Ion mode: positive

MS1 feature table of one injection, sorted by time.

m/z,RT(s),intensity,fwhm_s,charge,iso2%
449.288,489,4.1e4,70,-,-
265.253,489,3.5e4,3,1,-
495.245,489,1.9e4,3,1,-
473.263,489,1.9e4,8,1,-
854.563,489,1.5e4,3,1,-
681.575,489,1.3e4,3,1,-
848.539,489,1.0e4,7,1,-
796.594,489,9.7e3,3,-,-
666.480,489,9.0e3,7,1,16
433.269,489,8.3e3,13,1,-
700.494,489,6.1e3,3,-,-
868.550,489,6.0e3,3,-,-
820.519,489,5.7e3,9,1,84
265.250,489,3.2e4,4,1,-
581.366,489,3.2e4,10,1,6
651.566,489,8.5e3,3,1,-
872.538,489,5.8e3,7,1,-
383.311,490,1.9e4,3,1,-
365.303,491,1.8e4,3,1,-
512.503,491,9.3e3,5,1,-
365.299,492,1.7e4,3,1,-
343.286,492,5.6e3,13,-,-
310.309,493,3.2e4,4,1,-
744.575,493,1.2e4,11,-,-
383.203,493,1.1e4,18,-,-
284.295,494,3.7e4,3,1,-
473.299,494,2.9e4,2,1,4
451.318,494,1.9e4,3,1,-
354.285,494,7.8e3,33,-,-
727.565,494,1.1e4,5,-,-
494.564,494,1.0e4,4,1,-
734.565,494,5.7e3,30,-,-
472.362,497,5.5e3,16,-,-
217.104,498,8.7e3,34,-,-
336.324,498,6.4e3,2,1,-
357.137,498,7.9e3,75,-,-
568.427,498,6.6e3,3,1,-
359.240,499,7.6e3,72,1,-
166.104,502,7.3e3,54,-,-
341.303,502,1.5e4,3,1,-
425.214,502,1.1e4,40,1,-
312.090,502,5.3e3,4,1,27
236.070,503,6.9e3,7,-,-
633.148,503,6.0e3,2,1,44
149.081,505,5.4e3,51,-,-
663.452,506,1.4e4,12,-,-
522.596,506,1.1e4,5,1,8
148.086,506,5.7e3,89,-,-
709.505,507,5.4e3,14,-,-
406.262,507,5.0e3,3,-,-
685.434,508,6.8e3,14,1,10
236.073,508,5.7e3,3,1,-
732.561,508,1.8e4,2,1,-
229.142,508,9.4e3,4,-,-
737.513,508,5.0e3,4,1,12
688.534,509,1.8e4,4,1,10
733.564,509,6.6e3,3,-,-
693.492,509,8.8e3,4,-,-
644.507,510,2.1e4,4,1,9
649.463,510,1.5e4,4,1,-
284.297,510,2.4e4,2,-,-
312.327,510,1.1e4,2,-,-
241.885,510,8.8e3,3,-,-
167.993,510,7.3e3,1,-,-
229.139,511,9.7e3,9,-,-
561.412,511,3.4e4,3,1,6
605.438,511,2.8e4,3,1,-
600.482,511,2.0e4,4,1,7
556.456,511,1.9e4,4,1,6
236.070,511,7.0e3,10,-,-
830.562,511,6.7e3,14,-,-
136.021,511,6.0e3,170,-,-
584.486,511,5.6e3,4,1,-
517.386,511,2.3e4,4,1,5
217.104,511,9.1e3,37,-,-
473.360,511,8.7e3,4,1,-
185.114,511,7.4e3,73,-,-
512.428,511,6.3e3,4,1,-
540.458,511,5.9e3,3,1,-
415.219,511,5.8e3,9,-,-
261.130,512,8.5e3,23,1,-
109.075,515,6.3e3,170,-,-
391.283,515,5.8e4,3,1,9
413.471,515,2.0e4,2,-,-
149.023,515,1.4e4,4,-,-
429.238,515,7.4e3,3,1,-
220.023,519,6.4e3,42,1,-
234.040,519,2.1e4,149,1,-
401.338,519,6.9e3,3,1,-
754.534,519,1.1e4,9,1,-
261.133,520,8.1e3,3,-,-
550.626,520,7.8e3,4,1,9
733.556,520,6.6e3,13,-,-
415.221,520,5.9e3,8,1,-
459.299,520,8.0e3,3,-,-
261.130,521,7.9e3,21,-,-
236.073,522,5.2e3,4,-,-
733.557,523,5.7e3,26,-,-
166.102,524,6.3e3,4,-,-
229.139,524,7.6e3,20,-,-
312.324,530,1.0e4,4,1,4
441.297,532,5.4e3,7,1,-
520.508,534,9.0e3,7,1,10
332.334,540,1.5e4,2,-,-
167.994,540,8.1e3,1,-,-
77.038,540,8.1e3,3,-,-
316.931,540,7.6e3,2,-,-
312.324,540,7.4e3,2,-,-
310.312,540,7.0e3,2,-,-
280.095,540,6.8e3,2,-,-
149.930,541,1.7e4,72,-,-
166.103,541,6.5e3,2,-,-
217.104,542,6.6e3,4,-,-
338.340,543,5.0e3,19,-,-
449.285,548,7.1e3,3,-,-
780.548,551,9.7e3,40,-,-
147.931,555,1.7e4,73,-,-
532.384,560,5.3e3,21,1,-
261.127,563,6.1e3,3,-,-
279.092,564,7.8e3,24,-,-
493.317,566,8.4e3,4,-,-
279.096,567,7.4e3,2,-,-
229.139,568,6.8e3,29,-,-
532.387,569,5.2e3,2,-,-
312.331,570,1.4e4,3,-,-
280.098,570,8.5e3,2,-,-
167.992,570,6.8e3,2,-,-
316.931,570,6.6e3,2,-,-
576.410,571,5.6e3,33,-,-
236.070,572,5.1e3,10,-,-
553.389,573,7.2e4,3,1,8
531.410,573,3.4e4,3,-,-
532.402,573,1.3e4,4,1,-
229.142,574,7.2e3,5,-,-
220.026,574,5.1e3,3,-,-
229.142,578,7.4e3,2,-,-
185.117,581,5.6e3,3,-,-
229.142,582,7.2e3,3,-,-
220.023,589,5.0e3,5,-,-
220.023,599,5.4e3,18,-,-
209.202,600,2.0e4,2,-,-
332.334,600,1.7e4,2,-,-
338.346,600,1.3e4,1,-,-
312.331,600,1.2e4,2,-,-
310.313,600,9.8e3,2,-,-
280.097,600,6.8e3,1,-,-
279.092,601,9.5e3,60,-,-
229.139,601,9.1e3,14,-,-
166.105,602,7.6e3,73,-,-
236.070,604,5.8e3,5,1,-
808.579,604,5.4e3,11,-,-
229.142,608,8.4e3,2,-,-
559.489,608,5.2e3,5,1,-
518.492,609,9.2e3,5,1,10
558.486,609,1.3e4,5,-,-
236.073,610,5.5e3,6,-,-
123.091,612,1.4e4,145,-,-
429.372,612,1.7e4,5,-,-
217.104,612,1.1e4,25,-,-
430.378,612,1.1e4,5,1,-
236.070,613,5.7e3,5,-,-
229.139,614,9.1e3,9,-,-
220.023,614,5.0e3,8,-,-
229.139,621,7.2e3,4,-,-
220.023,628,5.9e3,9,-,-
279.097,630,4.2e4,2,1,-
370.355,630,1.9e4,1,1,-
284.294,630,1.7e4,3,-,-
141.000,630,1.3e4,1,-,-
310.311,630,7.6e3,2,-,-
167.992,630,6.3e3,2,-,-
111.092,631,1.5e4,4,1,-
150.102,631,7.1e3,16,-,-
97.076,632,8.6e3,5,-,-
786.601,633,7.4e3,5,-,-
102.128,633,2.4e4,6,1,-
197.174,633,1.0e4,5,-,-
279.092,634,7.9e3,4,-,-
147.106,635,3.7e4,2,-,-
106.061,635,2.5e4,1,-,-
149.932,635,1.3e4,2,-,-
121.966,635,1.2e4,2,-,-
145.265,635,1.2e4,1,-,-
185.115,635,9.9e3,4,-,-
301.076,635,8.2e3,3,1,-
326.876,635,6.5e3,3,-,-
447.904,635,5.5e3,2,-,-
449.288,635,6.7e4,3,-,-
581.367,635,6.5e4,2,1,-
413.266,635,5.6e4,3,1,-
405.261,635,5.1e4,3,1,-
625.390,635,4.5e4,2,1,-
165.115,635,3.4e4,1,-,-
158.965,635,2.7e4,3,-,-
125.084,635,2.5e4,146,-,-
669.416,635,2.4e4,2,1,-
361.235,635,2.1e4,3,-,-
359.241,635,1.7e4,3,1,-
463.219,635,1.7e4,2,-,-
217.107,635,1.6e4,2,-,-
229.142,635,1.5e4,2,-,-
148.087,635,1.2e4,3,-,-
437.198,635,1.1e4,3,1,-
713.440,635,1.1e4,2,-,-
441.238,635,9.1e3,3,-,-
532.385,635,8.8e3,3,1,-
138.102,635,8.7e3,143,-,-
421.209,635,8.6e3,2,-,-
189.114,635,7.1e3,3,-,-
261.130,635,3.2e4,3,-,-
576.409,635,9.2e3,3,-,-
620.434,635,7.4e3,3,-,-
110.071,635,6.9e3,146,-,-
162.103,635,5.5e3,5,-,-
664.462,635,5.4e3,2,-,-
207.124,635,5.4e3,2,-,-
878.582,636,7.1e4,1,1,-
822.523,636,6.9e4,1,1,-
802.534,636,5.5e4,1,-,-
349.184,636,5.2e4,2,1,-
872.534,636,3.7e4,1,-,-
305.158,636,3.1e4,2,1,-
854.560,636,2.6e4,2,1,38
918.541,636,1.2e4,1,-,-
902.586,636,1.0e4,1,-,-
821.520,636,9.2e3,2,-,-
163.099,636,9.1e3,3,-,-
794.581,636,6.6e4,1,-,-
830.559,636,4.5e4,2,1,-
723.494,636,3.4e4,2,-,-
728.520,636,2.6e4,1,1,-
896.543,636,1.5e4,3,1,47
860.609,636,1.1e4,2,-,-
816.577,636,9.9e3,1,-,-
866.506,636,6.3e3,1,-,-
752.552,636,6.2e4,2,-,-
792.564,636,6.1e4,1,2,-
844.530,636,5.7e4,2,1,-
786.881,636,5.5e4,1,-,-
344.877,636,5.0e4,1,-,-
239.966,636,4.9e4,2,1,-
735.581,636,4.3e4,2,1,-
791.555,636,3.8e4,2,2,-
474.832,636,3.5e4,1,-,-
779.052,636,3.4e4,1,-,-
198.941,636,3.4e4,2,-,-
764.541,636,3.2e4,2,1,-
780.060,636,3.0e4,1,1,-
793.559,636,2.8e4,2,-,-
842.519,636,2.7e4,2,1,-
273.917,636,2.6e4,2,-,-
463.741,636,2.5e4,2,-,-
405.789,636,2.4e4,2,-,-
870.544,636,2.3e4,1,-,-
494.807,636,2.2e4,1,-,-
777.546,636,2.0e4,1,-,-
458.853,636,2.0e4,1,-,-
385.901,636,1.8e4,1,-,-
805.071,636,1.7e4,1,-,-
818.592,636,1.7e4,2,-,-
749.521,636,1.7e4,1,-,-
772.053,636,1.5e4,1,1,-
766.049,636,1.4e4,1,-,-
328.897,636,1.4e4,2,-,-
257.939,636,1.4e4,2,-,-
785.063,636,1.3e4,1,-,-
764.053,636,1.3e4,1,-,-
784.864,636,1.2e4,1,-,-
346.260,636,1.2e4,2,-,-
721.470,636,1.1e4,3,-,-
361.272,636,1.0e4,2,-,-
218.911,636,9.9e3,2,-,-
216.953,636,9.0e3,3,-,-
822.635,636,9.0e3,2,-,-
423.771,636,8.7e3,2,-,-
291.890,636,8.6e3,2,-,-
738.523,636,8.2e3,2,-,-
544.342,636,6.7e3,2,-,-
399.977,636,6.2e3,1,-,-
384.774,636,6.0e3,2,-,-
391.775,636,6.4e4,2,-,-
724.517,636,5.8e4,2,-,-
506.360,636,5.8e4,2,1,-
319.195,636,5.8e4,2,1,-
718.571,636,5.7e4,2,1,37
184.074,636,5.7e4,2,-,-
385.754,636,5.3e4,2,2,-
706.543,636,5.3e4,2,-,-
750.533,636,5.2e4,2,1,-
796.617,636,5.0e4,1,1,-
321.210,636,4.6e4,2,1,-
464.748,636,4.6e4,2,2,-
763.602,636,4.5e4,2,-,-
603.532,636,4.4e4,3,1,-
392.777,636,4.1e4,2,-,-
813.679,636,3.9e4,2,-,-
702.541,636,3.8e4,2,-,-
814.636,636,3.6e4,2,-,-
502.326,636,3.5e4,2,1,-
362.238,636,3.3e4,2,-,-
232.927,636,3.3e4,2,-,-
392.281,636,3.2e4,3,-,-
577.518,636,3.1e4,3,1,-
730.538,636,3.1e4,2,-,-
424.778,636,2.9e4,2,2,-
700.526,636,2.8e4,2,1,-
404.784,636,2.7e4,2,2,-
410.762,636,2.7e4,2,2,-
476.313,636,2.5e4,2,-,-
395.755,636,2.1e4,2,-,-
386.761,636,2.1e4,2,-,-
776.548,636,2.1e4,2,-,-
753.537,636,1.9e4,2,-,-
605.548,636,1.9e4,3,-,-
381.741,636,1.8e4,2,2,-
716.514,636,1.8e4,2,-,-
364.257,636,1.7e4,2,-,-
422.760,636,1.7e4,2,-,-
838.624,636,1.5e4,2,-,-
343.194,636,1.5e4,2,-,-
426.318,636,1.5e4,2,-,-
743.583,636,1.4e4,2,-,-
425.784,636,1.4e4,2,-,-
331.844,636,1.3e4,2,-,-
717.579,636,1.3e4,2,-,-
794.075,636,1.2e4,2,-,-
380.268,636,1.2e4,2,-,-
456.755,636,1.1e4,2,-,-
689.552,636,1.1e4,2,-,-
391.279,636,1.1e4,3,-,-
383.781,636,1.1e4,2,2,-
385.276,636,1.0e4,2,-,-
396.262,636,1.0e4,2,-,-
369.741,636,9.9e3,3,-,-
417.793,636,9.7e3,2,-,-
473.734,636,9.5e3,2,-,-
416.790,636,9.0e3,2,-,-
382.748,636,8.9e3,2,-,-
807.080,636,8.9e3,1,-,-
360.218,636,8.8e3,2,-,-
522.357,636,8.7e3,1,-,-
526.292,636,8.7e3,2,-,-
234.883,636,8.4e3,2,-,-
629.546,636,8.3e3,3,-,-
599.494,636,8.1e3,3,-,-
731.524,636,8.1e3,2,-,-
548.408,636,8.0e3,2,-,-
611.538,636,7.8e3,2,-,-
303.215,636,7.1e3,3,-,-
360.845,636,6.9e3,2,-,-
801.516,636,5.9e3,1,-,-
532.375,636,5.2e3,2,-,-
498.231,636,5.1e3,2,-,-
343.790,636,5.0e3,2,-,-
230.889,637,4.9e4,3,-,-
271.916,637,4.6e4,2,-,-
247.891,637,2.8e4,2,-,-
407.760,637,2.4e4,2,-,-
100.957,637,2.0e4,3,-,-
575.499,637,1.8e4,3,1,-
339.219,637,1.8e4,2,-,-
601.515,637,1.5e4,3,-,-
242.913,637,1.4e4,4,-,-
378.752,637,1.4e4,2,2,-
472.733,637,1.2e4,3,-,-
450.737,637,1.0e4,2,-,-
370.753,637,1.0e4,3,-,-
394.750,637,9.5e3,2,-,-
625.515,637,6.8e3,3,-,-
98.962,637,4.3e4,4,-,-
627.529,637,1.8e4,3,1,-
335.169,637,1.3e4,3,-,-
299.891,637,1.2e4,2,-,-
248.900,637,1.0e4,7,-,-
347.817,637,1.0e4,12,-,-
173.929,637,6.2e3,10,-,-
165.988,637,3.3e4,3,-,-
163.991,637,2.3e4,3,-,-
124.958,637,1.7e4,4,-,-
303.883,637,8.5e3,7,-,-
327.202,637,5.9e3,2,-,-
96.962,638,5.4e4,7,-,-
369.351,638,2.3e4,4,1,-
943.395,638,2.2e4,1,-,-
945.393,638,1.7e4,1,1,-
182.962,638,1.2e4,2,-,-
953.435,638,1.1e4,2,-,-
108.962,638,7.4e3,5,-,-
230.141,638,5.5e4,6,-,-
131.931,638,3.4e4,3,-,-
241.884,638,3.1e4,3,-,-
174.954,638,2.6e4,3,-,-
133.927,638,1.3e4,3,-,-
126.971,638,1.3e4,4,-,-
140.997,638,1.2e4,1,-,-
91.506,638,1.1e4,5,-,-
197.917,638,1.1e4,3,-,-
238.943,638,9.7e3,2,-,-
254.915,638,8.0e3,3,-,-
117.959,638,6.0e3,7,-,-
